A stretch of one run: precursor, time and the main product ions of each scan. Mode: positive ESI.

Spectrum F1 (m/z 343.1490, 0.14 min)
strong (>30%): 163.072 105.030
medium (5-30%): 268.966 341.264 106.030 164.081 316.892
weak (<5%): 305.240 178.892 253.918 269.970 341.186 227.044 244.949

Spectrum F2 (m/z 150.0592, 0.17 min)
strong (>30%): 105.029 150.061
medium (5-30%): 130.961

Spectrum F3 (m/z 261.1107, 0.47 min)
strong (>30%): 261.109
medium (5-30%): 168.145 135.076 193.960 199.995 132.960 174.996

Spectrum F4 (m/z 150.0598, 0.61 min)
strong (>30%): 105.028 150.062
medium (5-30%): 131.999 110.942 120.989

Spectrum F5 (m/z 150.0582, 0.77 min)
strong (>30%): 150.061 105.030
medium (5-30%): 106.025 126.992 104.003

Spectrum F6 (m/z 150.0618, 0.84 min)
strong (>30%): 150.059 105.030
medium (5-30%): 140.023 126.965

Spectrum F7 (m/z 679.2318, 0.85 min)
strong (>30%): 365.139 337.100 366.140
medium (5-30%): 338.108 435.407 512.444 576.595 583.057 346.038 600.254 484.990 434.860 596.676 604.032 622.002 339.101 576.740 367.126 477.913 470.827 531.933 590.400 605.955 375.063 391.081 601.963
weak (<5%): 515.022 540.755

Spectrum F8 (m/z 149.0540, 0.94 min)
strong (>30%): 105.030 118.033 132.001 103.029

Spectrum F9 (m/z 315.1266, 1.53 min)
strong (>30%): 149.057
medium (5-30%): 105.029 150.061
weak (<5%): 151.060 264.920 147.861 170.050 227.091 307.363 313.193 151.122 223.060 250.925 164.984 197.056 233.065

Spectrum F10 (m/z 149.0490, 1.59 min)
strong (>30%): 105.030
medium (5-30%): 135.049 130.966

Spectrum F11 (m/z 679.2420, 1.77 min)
strong (>30%): 365.135 337.107
medium (5-30%): 338.113 399.053 366.140 339.120 285.979 524.717 460.409 353.002 363.149 608.830 484.830 588.480 149.052 313.210 418.454 552.017 365.188 457.989 431.886 512.080 658.353
weak (<5%): 391.047 575.918 283.027 366.214 367.147

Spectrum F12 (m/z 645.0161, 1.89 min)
strong (>30%): 337.101 205.094 479.978 150.059 545.710 290.097 387.061 518.863 334.094 250.970 441.866 503.912 580.211 423.896 623.037
medium (5-30%): 530.056 555.253 578.810 391.031 605.918 621.998

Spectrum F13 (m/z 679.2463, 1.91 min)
strong (>30%): 365.136 337.103 366.143
medium (5-30%): 338.105 463.980 491.041 510.723 603.154 511.490 325.957 339.106 498.975
weak (<5%): 448.344 517.017 595.075 359.989 461.136 595.793 677.687 535.902 495.066 558.469

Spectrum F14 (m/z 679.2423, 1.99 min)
strong (>30%): 365.140 337.104 338.110 366.143
medium (5-30%): 367.142 454.982 286.030 405.013 586.004 353.893 469.962 561.125 450.943 516.903 341.237 675.955 556.910 563.999 618.748 388.926 491.852 383.047

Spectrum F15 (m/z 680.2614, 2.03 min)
strong (>30%): 365.138
medium (5-30%): 337.108 338.105 366.134 548.302 599.273 578.039
weak (<5%): 398.394 413.108 365.029 457.480 523.022 543.393 149.059 528.886 643.998 455.976 645.031 657.992 530.957 589.063 606.350 211.061 428.105 367.142 426.184 134.963 202.978

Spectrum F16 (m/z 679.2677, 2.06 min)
strong (>30%): 365.134 337.107
medium (5-30%): 338.107 366.135 387.948 416.782 440.026 324.042 331.163 491.430 368.944 581.666 280.045 367.143 636.023 343.156 514.993 517.572
weak (<5%): 622.031 365.203 398.946 425.447 490.944 543.974 574.979 620.378 361.204 387.056

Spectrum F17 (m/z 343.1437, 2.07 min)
strong (>30%): 163.072
medium (5-30%): 164.072 105.028 261.003 235.075 268.936 210.871 285.009 315.923 149.064 146.961 291.047 177.099 285.062 105.067 341.265

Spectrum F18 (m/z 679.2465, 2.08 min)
strong (>30%): 365.137 337.105
medium (5-30%): 366.142 591.059 338.115 449.958 505.294 601.026 568.936 592.539 604.977 622.986 335.216 623.040
weak (<5%): 616.132 365.191 391.092 473.021 550.954 390.930 574.052 463.069 512.905 523.875

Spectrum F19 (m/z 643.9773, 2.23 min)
strong (>30%): 640.999 382.086 521.560 314.349 562.890 466.886 432.446 419.511 523.939 199.024 479.068 561.794 337.101 568.943 295.999 494.563 543.886 581.986 598.999 600.054 466.756 476.926 505.987 408.049 434.951 491.030 556.037 388.854

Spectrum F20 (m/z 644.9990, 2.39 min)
strong (>30%): 645.007 509.975 303.997 435.517 501.016 337.104 453.947 570.046 519.498 518.943 591.561 439.257 373.077 433.042 479.042 549.560 486.937 444.149 444.859 603.024 272.906 467.053 498.958 553.821 384.860 531.767 569.998 365.135

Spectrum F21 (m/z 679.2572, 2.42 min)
strong (>30%): 365.137 337.108 366.136
medium (5-30%): 338.102 575.657 622.020 599.365 422.333 577.287 425.478 608.025 367.166 427.025 482.886 300.904 474.887 640.960
weak (<5%): 221.083 647.661 339.092 340.898 366.939 471.099 496.896 470.117 426.271 457.869 490.858

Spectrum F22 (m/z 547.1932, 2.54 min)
strong (>30%): 337.104
medium (5-30%): 338.107 233.076 368.993 354.360 327.037 502.067 339.106 400.992 473.192 501.562
weak (<5%): 502.553 384.334 389.111 356.956 455.781 494.374 504.270 279.061 496.845 336.920 399.071 243.949 398.968 428.987 477.978 514.206 268.046

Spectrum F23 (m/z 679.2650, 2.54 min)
strong (>30%): 365.137 337.105
medium (5-30%): 366.139 338.099
weak (<5%): 302.966 389.420 522.368 661.119 344.008 489.988 246.967 598.042 546.489 355.137 447.129 574.043 497.546 618.183 391.090 590.006 619.968 98.059 471.008 510.890 536.055 247.091 370.070 487.088

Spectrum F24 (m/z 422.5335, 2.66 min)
strong (>30%): 149.013 375.884 330.966 391.032 303.055 377.018 272.004 312.901 293.114 381.007 355.286 171.013 167.026 237.053 314.230 356.211 130.988 384.195 276.983
medium (5-30%): 331.214 334.876 381.794 250.979

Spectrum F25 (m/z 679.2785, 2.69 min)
strong (>30%): 365.136 337.105 366.137
medium (5-30%): 338.112
weak (<5%): 474.014 595.956 551.556 555.354 617.234 441.019 616.780 473.011 675.841 350.965 367.139 622.036 639.038 480.991 549.382 565.672 293.009 301.046 331.016 405.018 418.836 446.452 520.033 454.968

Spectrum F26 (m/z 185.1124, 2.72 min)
strong (>30%): 185.113
medium (5-30%): 163.110 74.930 181.124 125.985 162.007 163.941 174.981 170.055 126.962 102.057 115.976 153.955 167.107 159.965
weak (<5%): 132.963 145.950 160.956 84.955 126.065

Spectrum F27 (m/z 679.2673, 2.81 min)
strong (>30%): 365.136 337.108 366.142
medium (5-30%): 400.190 367.142 338.094
weak (<5%): 525.025 393.941 497.460 587.057 648.979 479.914 541.899 575.054 498.980 581.023 547.381 569.087 622.030 627.497 471.129 597.251 554.204 614.081 338.129 396.941 457.414 511.080

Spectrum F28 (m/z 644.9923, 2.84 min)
strong (>30%): 296.990 483.025 547.377 624.931 445.071 270.175 283.039 339.029 504.036 641.538 595.258 432.459 641.500 461.099 81.026 390.692 392.094 412.904 186.955 509.950 135.002 153.074 323.891 334.090 337.993 563.119 337.057 478.982

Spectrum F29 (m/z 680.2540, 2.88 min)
strong (>30%): 365.137 337.106
medium (5-30%): 366.138 338.113
weak (<5%): 622.040 339.108 490.003 439.007 510.803 365.077 466.929 429.398 220.987 321.154 338.004 369.013 442.883 231.244 371.081 197.014 491.926 387.051 367.182 545.898 603.057 623.023 521.159 663.198

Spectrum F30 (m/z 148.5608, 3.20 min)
strong (>30%): 105.032 106.031 123.079

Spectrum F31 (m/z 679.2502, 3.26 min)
strong (>30%): 365.135 337.104
medium (5-30%): 366.141 367.142 338.115 336.127 289.062 562.917 337.032 392.086 503.010 332.994 410.059
weak (<5%): 328.905 472.747 517.888 597.066 373.969 455.991 256.855 631.041 178.091 396.344 538.509 538.767 569.753 666.899 418.030

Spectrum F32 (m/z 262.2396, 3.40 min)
strong (>30%): 232.070 206.903 237.955 201.002 205.043 130.997 219.933 170.994 215.145

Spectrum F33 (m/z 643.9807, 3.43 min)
strong (>30%): 433.981 465.874 550.534 178.068 410.059 239.186 598.550 622.028 501.991 547.927 252.067 335.165 525.056 279.083 339.040 401.007 583.006 274.107 385.213 502.939 507.308 516.976 596.050 325.190 400.089 530.515 599.356 332.156

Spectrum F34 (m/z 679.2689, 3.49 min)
strong (>30%): 365.137 337.106
medium (5-30%): 366.139 338.110
weak (<5%): 627.581 325.685 207.117 598.366 336.097 367.146 613.484 364.958 449.457 537.003 660.937 423.959 475.087 507.989 596.838 280.135 300.845 506.973 231.038 400.998 446.797 525.493 646.733 656.176

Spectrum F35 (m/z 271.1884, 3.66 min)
strong (>30%): 271.188
medium (5-30%): 235.056 261.934
weak (<5%): 266.905

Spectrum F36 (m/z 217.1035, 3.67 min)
strong (>30%): 217.102
medium (5-30%): 196.060 195.041 164.999 182.064 161.987 179.000 151.928 206.925 84.041 193.000 197.012 206.819 207.171

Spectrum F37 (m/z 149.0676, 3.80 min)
strong (>30%): 105.031 104.997

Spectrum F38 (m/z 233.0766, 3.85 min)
strong (>30%): 233.079
medium (5-30%): 105.027 180.911 196.912 190.919
weak (<5%): 148.958 191.911 179.001 196.993 221.152 197.012 163.075

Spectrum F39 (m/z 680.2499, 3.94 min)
strong (>30%): 365.136 337.106 366.135
medium (5-30%): 338.110
weak (<5%): 160.942 636.960 283.934 341.864 461.120 491.228 616.979 446.260 583.145 643.205 368.822 597.895 228.090 621.928 327.063 508.960 467.082 597.036 628.000 661.991 367.133 417.086 568.982 408.068

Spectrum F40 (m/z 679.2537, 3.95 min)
strong (>30%): 365.136 337.106
medium (5-30%): 366.140 338.108 367.148 558.926 443.844
weak (<5%): 605.155 300.024 429.010 485.019 368.393 548.279 632.037 185.004 365.309 589.053 620.757 440.938 545.560 149.090 595.015 340.964 378.925 575.010 610.959 630.770 640.035

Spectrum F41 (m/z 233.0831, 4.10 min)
strong (>30%): 105.031 209.065 169.953 180.082 206.944 231.268 208.993 209.014 173.095 218.073
medium (5-30%): 218.875 128.858 178.999

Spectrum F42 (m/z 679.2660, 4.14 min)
strong (>30%): 365.136 337.103 366.139
medium (5-30%): 338.111 367.142 300.008 434.521 295.038 439.066
weak (<5%): 280.206 435.140 131.971 296.079 546.984 623.021 190.960 567.112 594.415 638.102 374.868 646.616 188.919 317.019 348.770 462.121 561.014 337.190 526.740

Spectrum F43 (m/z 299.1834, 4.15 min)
strong (>30%): 299.182
medium (5-30%): 209.092 105.028 281.182 282.242 149.054 214.939 265.042 81.062 176.988 297.168 138.905 237.103 231.898 239.129 149.933 297.067

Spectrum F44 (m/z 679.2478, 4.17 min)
strong (>30%): 365.137 337.104
medium (5-30%): 366.139 338.112 558.267 530.081 367.136 365.087 391.095 243.100
weak (<5%): 137.050 322.135 415.088 560.581 613.961 337.900 422.424 204.110 463.116 622.921 411.112 464.144 613.080 274.055 430.282 500.834 501.827 616.024

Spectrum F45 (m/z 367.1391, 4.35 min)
strong (>30%): 365.134
medium (5-30%): 324.322 365.095
weak (<5%): 209.052 189.905 324.357 287.066 321.119 281.053 240.850 243.837 325.324 271.129 324.868 121.091 318.849 206.005 222.971 365.215

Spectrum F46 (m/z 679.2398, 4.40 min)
strong (>30%): 365.136 366.143 337.102
medium (5-30%): 338.111 401.110 502.326 130.044 296.858 446.010 599.535 652.993 339.097 295.041 626.901
weak (<5%): 641.064 292.982 364.966 499.927 606.234 635.962

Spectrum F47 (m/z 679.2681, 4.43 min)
strong (>30%): 365.136 337.106
medium (5-30%): 366.139 338.106
weak (<5%): 367.147 277.209 194.068 338.961 341.023 592.966 351.111 367.231 588.262 237.109 281.119 357.181 156.986 410.047 496.839 592.801 642.058 643.938 239.064 339.111 179.049 327.733 199.958 373.281

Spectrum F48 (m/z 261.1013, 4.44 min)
strong (>30%): 244.121 191.836 204.052 195.952 132.954 213.968 204.110 244.921

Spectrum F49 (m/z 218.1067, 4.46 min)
strong (>30%): 218.104 105.026 204.062 99.978 184.101 134.881 216.147 179.000
medium (5-30%): 193.244 197.015

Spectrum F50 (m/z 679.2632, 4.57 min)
strong (>30%): 365.137 337.103
medium (5-30%): 366.137 338.108
weak (<5%): 137.967 421.739 591.929 651.004 365.008 366.179 296.189 448.005 211.093 337.067 401.169 471.050 195.015 339.120 394.914 476.204 533.126 657.393 598.546 168.097

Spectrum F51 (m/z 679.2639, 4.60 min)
strong (>30%): 365.136
medium (5-30%): 337.106 366.138 338.108 339.110 373.016 367.135 481.192
weak (<5%): 485.299 622.023 394.988 238.145 221.134 401.401 411.865 462.295 564.519 617.893 449.065 458.075 503.504 371.165 630.258 300.317 380.889 533.885 552.953 618.965

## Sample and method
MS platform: maXis
Study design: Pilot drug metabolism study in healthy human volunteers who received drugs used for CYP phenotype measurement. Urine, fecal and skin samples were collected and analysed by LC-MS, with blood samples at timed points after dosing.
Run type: blank
Project: DrugMetabolism
